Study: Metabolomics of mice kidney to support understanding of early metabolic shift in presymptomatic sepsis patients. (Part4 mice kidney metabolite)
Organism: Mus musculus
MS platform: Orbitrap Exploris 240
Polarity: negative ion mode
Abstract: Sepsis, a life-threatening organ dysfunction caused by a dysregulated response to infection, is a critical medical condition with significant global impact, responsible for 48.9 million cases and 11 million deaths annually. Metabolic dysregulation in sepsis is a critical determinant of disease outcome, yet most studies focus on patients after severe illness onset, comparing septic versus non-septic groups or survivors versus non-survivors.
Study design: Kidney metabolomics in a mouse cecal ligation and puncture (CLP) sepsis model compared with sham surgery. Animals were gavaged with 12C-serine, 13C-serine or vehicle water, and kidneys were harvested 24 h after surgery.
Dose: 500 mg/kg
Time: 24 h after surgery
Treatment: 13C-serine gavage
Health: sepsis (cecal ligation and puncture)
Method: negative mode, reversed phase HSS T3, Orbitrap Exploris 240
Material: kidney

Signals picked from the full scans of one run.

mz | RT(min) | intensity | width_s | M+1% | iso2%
247.971 | 1.24 | 4.5e4 | 4 | - | -
157.872 | 1.25 | 2.4e5 | 3 | - | -
237.883 | 1.25 | 2.0e5 | 2 | - | -
275.054 | 1.25 | 1.7e5 | 2 | - | -
399.132 | 1.25 | 1.4e5 | 3 | - | -
239.881 | 1.25 | 1.3e5 | 2 | - | -
239.077 | 1.25 | 7.7e4 | 2 | - | -
247.057 | 1.25 | 7.3e4 | 3 | - | -
227.077 | 1.26 | 3.4e5 | 3 | - | -
300.130 | 1.26 | 3.1e5 | 3 | - | -
120.013 | 1.26 | 2.3e5 | 3 | - | -
184.082 | 1.26 | 1.4e5 | 3 | - | -
163.061 | 1.26 | 1.4e5 | 3 | - | -
339.110 | 1.26 | 1.2e5 | 3 | - | -
115.040 | 1.26 | 5.5e4 | 2 | - | -
95.935 | 1.26 | 5.5e4 | 2 | - | -
102.949 | 1.28 | 2.5e5 | 23 | - | -
119.035 | 1.28 | 2.3e5 | 5 | - | -
161.046 | 1.28 | 9.8e4 | 7 | - | -
279.005 | 1.28 | 6.7e4 | 3 | - | -
339.026 | 1.28 | 5.8e4 | 3 | - | -
143.035 | 1.28 | 4.7e4 | 5 | - | -
256.050 | 1.29 | 1.5e5 | 5 | 10 | -
308.099 | 1.29 | 1.3e5 | 4 | - | -
203.067 | 1.29 | 1.3e5 | 4 | - | -
162.077 | 1.29 | 8.1e4 | 3 | - | -
116.035 | 1.30 | 2.2e5 | 3 | - | -
164.039 | 1.30 | 1.5e5 | 3 | - | -
270.989 | 1.30 | 7.9e4 | 3 | - | -
174.089 | 1.30 | 4.4e4 | 3 | - | -
215.033 | 1.31 | 3.1e5 | 2 | - | -
205.083 | 1.31 | 3.1e5 | 3 | - | -
142.999 | 1.31 | 2.0e5 | 3 | - | -
71.014 | 1.31 | 1.9e5 | 7 | - | -
87.009 | 1.31 | 1.7e5 | 3 | - | -
236.078 | 1.31 | 1.6e5 | 3 | - | -
220.083 | 1.31 | 1.5e5 | 5 | - | -
209.067 | 1.31 | 1.4e5 | 4 | - | -
159.869 | 1.31 | 1.4e5 | 4 | - | -
217.030 | 1.31 | 1.3e5 | 2 | - | -
125.873 | 1.31 | 1.1e5 | 2 | - | -
293.049 | 1.31 | 9.4e4 | 2 | - | -
178.880 | 1.31 | 8.1e4 | 3 | - | -
115.004 | 1.31 | 7.3e4 | 4 | - | -
217.866 | 1.31 | 7.1e4 | 2 | - | -
180.973 | 1.31 | 6.9e4 | 3 | - | -
396.115 | 1.31 | 5.3e4 | 2 | - | -
237.934 | 1.32 | 2.0e5 | 3 | - | -
216.994 | 1.32 | 1.8e5 | 4 | - | -
247.963 | 1.32 | 1.7e5 | 3 | - | -
162.982 | 1.32 | 1.6e5 | 20 | - | -
74.025 | 1.32 | 9.2e4 | 3 | - | -
99.009 | 1.32 | 9.1e4 | 3 | - | -
263.038 | 1.32 | 7.7e4 | 7 | - | -
293.968 | 1.32 | 5.4e4 | 5 | - | -
224.804 | 1.33 | 2.8e5 | 4 | - | -
226.801 | 1.33 | 1.8e5 | 3 | - | -
474.151 | 1.33 | 1.6e5 | 2 | - | -
367.101 | 1.33 | 1.4e5 | 4 | - | -
409.122 | 1.33 | 1.3e5 | 3 | - | -
131.035 | 1.33 | 1.1e5 | 5 | - | -
260.089 | 1.33 | 8.9e4 | 6 | - | -
527.139 | 1.33 | 5.6e4 | 4 | - | -
185.947 | 1.34 | 3.2e5 | 3 | - | -
609.992 | 1.34 | 3.1e5 | 2 | - | -
143.952 | 1.34 | 3.0e5 | 3 | - | -
233.929 | 1.34 | 2.3e5 | 3 | - | -
282.921 | 1.34 | 2.1e5 | 3 | - | -
393.033 | 1.34 | 2.1e5 | 3 | - | -
284.918 | 1.34 | 1.9e5 | 3 | - | -
189.940 | 1.34 | 1.9e5 | 3 | - | -
175.942 | 1.34 | 1.7e5 | 3 | - | -
267.945 | 1.34 | 1.7e5 | 3 | - | -
141.936 | 1.34 | 1.7e5 | 3 | - | -
186.934 | 1.34 | 1.6e5 | 3 | - | -
361.010 | 1.34 | 1.5e5 | 3 | - | -
191.020 | 1.34 | 1.4e5 | 4 | - | -
492.112 | 1.34 | 1.3e5 | 3 | - | -
325.950 | 1.34 | 1.3e5 | 3 | - | -
233.078 | 1.34 | 1.3e5 | 6 | - | -
266.088 | 1.34 | 1.2e5 | 5 | - | -
142.944 | 1.34 | 1.2e5 | 3 | - | -
282.999 | 1.34 | 1.1e5 | 3 | - | -
201.071 | 1.34 | 9.3e4 | 4 | - | -
203.087 | 1.34 | 9.1e4 | 3 | - | -
175.072 | 1.34 | 8.2e4 | 5 | - | -
102.934 | 1.34 | 6.7e4 | 30 | - | -
303.922 | 1.34 | 6.4e4 | 5 | - | -
216.099 | 1.34 | 6.1e4 | 3 | - | -
138.860 | 1.34 | 4.9e4 | 10 | - | -
560.141 | 1.34 | 4.7e4 | 3 | - | -
347.995 | 1.34 | 4.4e4 | 5 | - | -
581.039 | 1.35 | 1.7e5 | 4 | - | -
118.993 | 1.35 | 1.6e5 | 27 | - | -
253.009 | 1.35 | 6.8e4 | 3 | - | -
203.074 | 1.35 | 5.8e4 | 4 | - | -
145.941 | 1.35 | 5.0e4 | 64 | - | -
258.065 | 1.35 | 4.6e4 | 5 | - | -
286.947 | 1.35 | 4.5e4 | 4 | - | -
136.863 | 1.36 | 3.4e5 | 9 | - | -
460.947 | 1.36 | 2.3e5 | 4 | - | -
110.976 | 1.36 | 1.8e5 | 3 | - | -
317.147 | 1.36 | 1.5e5 | 4 | - | -
461.936 | 1.36 | 1.3e5 | 4 | - | -
377.049 | 1.36 | 8.9e4 | 3 | - | -
387.986 | 1.36 | 7.8e4 | 5 | - | -
395.010 | 1.36 | 7.1e4 | 4 | - | -
310.895 | 1.38 | 2.7e5 | 4 | - | -
300.040 | 1.38 | 2.5e5 | 3 | - | -
283.078 | 1.38 | 2.2e5 | 3 | - | -
283.939 | 1.38 | 1.9e5 | 6 | - | -
289.116 | 1.38 | 1.9e5 | 3 | - | -
312.892 | 1.38 | 1.8e5 | 3 | - | -
276.915 | 1.38 | 1.8e5 | 3 | - | -
157.037 | 1.38 | 1.8e5 | 3 | - | -
313.881 | 1.38 | 1.5e5 | 5 | - | -
272.054 | 1.38 | 1.5e5 | 2 | - | -
349.857 | 1.38 | 1.3e5 | 5 | - | -
254.986 | 1.38 | 1.3e5 | 5 | - | -
152.986 | 1.38 | 1.1e5 | 3 | - | -
369.898 | 1.38 | 9.5e4 | 4 | - | -
307.892 | 1.38 | 8.7e4 | 3 | - | -
152.120 | 1.39 | 3.2e5 | 3 | - | -
339.838 | 1.39 | 1.2e5 | 5 | - | -
187.019 | 1.39 | 9.7e4 | 7 | - | -
145.062 | 1.39 | 9.7e4 | 4 | - | -
179.928 | 1.39 | 8.2e4 | 4 | - | -
158.847 | 1.39 | 5.5e4 | 6 | - | -
350.070 | 1.39 | 5.1e4 | 3 | - | -
206.103 | 1.40 | 3.1e5 | 3 | - | -
146.082 | 1.40 | 2.1e5 | 3 | - | -
215.905 | 1.40 | 1.2e5 | 4 | - | -
217.902 | 1.40 | 8.0e4 | 4 | - | -
105.019 | 1.40 | 7.3e4 | 3 | - | -
315.950 | 1.40 | 5.0e4 | 3 | - | -
164.836 | 1.41 | 3.0e5 | 5 | 4 | 14
261.073 | 1.41 | 2.4e5 | 3 | - | -
263.002 | 1.41 | 2.1e5 | 3 | - | -
184.986 | 1.41 | 1.4e5 | 3 | - | -
126.881 | 1.41 | 1.3e5 | 5 | - | -
183.848 | 1.41 | 1.2e5 | 6 | - | -
128.878 | 1.41 | 8.4e4 | 5 | - | -
136.910 | 1.41 | 7.6e4 | 5 | - | -
185.845 | 1.41 | 6.9e4 | 6 | - | -
246.110 | 1.41 | 6.0e4 | 3 | - | -
166.975 | 1.41 | 5.6e4 | 3 | - | -
186.983 | 1.41 | 4.8e4 | 3 | - | -
130.999 | 1.41 | 4.4e4 | 2 | - | -
199.805 | 1.42 | 1.8e5 | 3 | - | -
170.871 | 1.42 | 1.1e5 | 5 | - | -
187.861 | 1.42 | 1.0e5 | 5 | - | -
112.988 | 1.42 | 7.8e4 | 4 | - | -
189.858 | 1.42 | 7.5e4 | 5 | - | -
205.840 | 1.43 | 3.2e5 | 3 | - | -
195.811 | 1.43 | 3.0e5 | 4 | - | -
255.822 | 1.43 | 2.0e5 | 5 | - | -
219.846 | 1.43 | 2.0e5 | 4 | - | -
257.819 | 1.43 | 1.8e5 | 5 | - | -
163.847 | 1.43 | 1.4e5 | 3 | - | -
221.843 | 1.43 | 1.4e5 | 4 | - | -
161.850 | 1.43 | 1.4e5 | 3 | - | -
219.863 | 1.43 | 1.2e5 | 3 | - | -
170.833 | 1.43 | 1.2e5 | 6 | - | -
209.834 | 1.43 | 1.1e5 | 3 | - | -
168.836 | 1.43 | 8.0e4 | 5 | - | -
172.831 | 1.43 | 7.0e4 | 6 | - | -
75.009 | 1.43 | 6.9e4 | 8 | - | -
347.910 | 1.43 | 6.7e4 | 3 | - | -
255.840 | 1.43 | 6.0e4 | 3 | - | -
259.816 | 1.43 | 5.9e4 | 7 | - | -
349.907 | 1.43 | 4.7e4 | 3 | - | -
213.889 | 1.43 | 4.6e4 | 3 | - | -
165.844 | 1.43 | 4.5e4 | 4 | - | -
127.870 | 1.44 | 3.4e5 | 3 | - | -
207.837 | 1.44 | 3.1e5 | 3 | - | -
227.895 | 1.44 | 2.2e5 | 3 | - | -
197.902 | 1.44 | 1.3e5 | 3 | - | -
233.078 | 1.44 | 1.3e5 | 3 | 9 | -
229.874 | 1.44 | 9.8e4 | 4 | - | -
343.995 | 1.44 | 8.0e4 | 26 | 17 | -
180.900 | 1.44 | 7.5e4 | 5 | - | -
187.873 | 1.44 | 6.1e4 | 3 | - | -
287.052 | 1.44 | 5.9e4 | 3 | - | -
129.867 | 1.44 | 5.0e4 | 3 | - | -
199.899 | 1.44 | 4.5e4 | 4 | - | -
344.947 | 1.45 | 1.5e5 | 6 | - | -
302.147 | 1.45 | 6.5e4 | 3 | - | -
380.924 | 1.45 | 5.2e4 | 6 | - | -
382.921 | 1.45 | 4.5e4 | 6 | - | -
159.078 | 1.47 | 3.2e5 | 3 | - | -
417.917 | 1.47 | 2.1e5 | 3 | - | -
308.971 | 1.47 | 1.6e5 | 3 | - | -
219.099 | 1.47 | 1.5e5 | 3 | - | -
160.062 | 1.47 | 1.3e5 | 3 | - | -
346.944 | 1.47 | 9.4e4 | 6 | - | -
406.112 | 1.47 | 8.5e4 | 2 | - | -
352.997 | 1.47 | 8.3e4 | 3 | - | -
203.068 | 1.47 | 8.1e4 | 3 | - | -
319.000 | 1.47 | 7.9e4 | 3 | - | -
354.976 | 1.47 | 6.7e4 | 6 | - | -
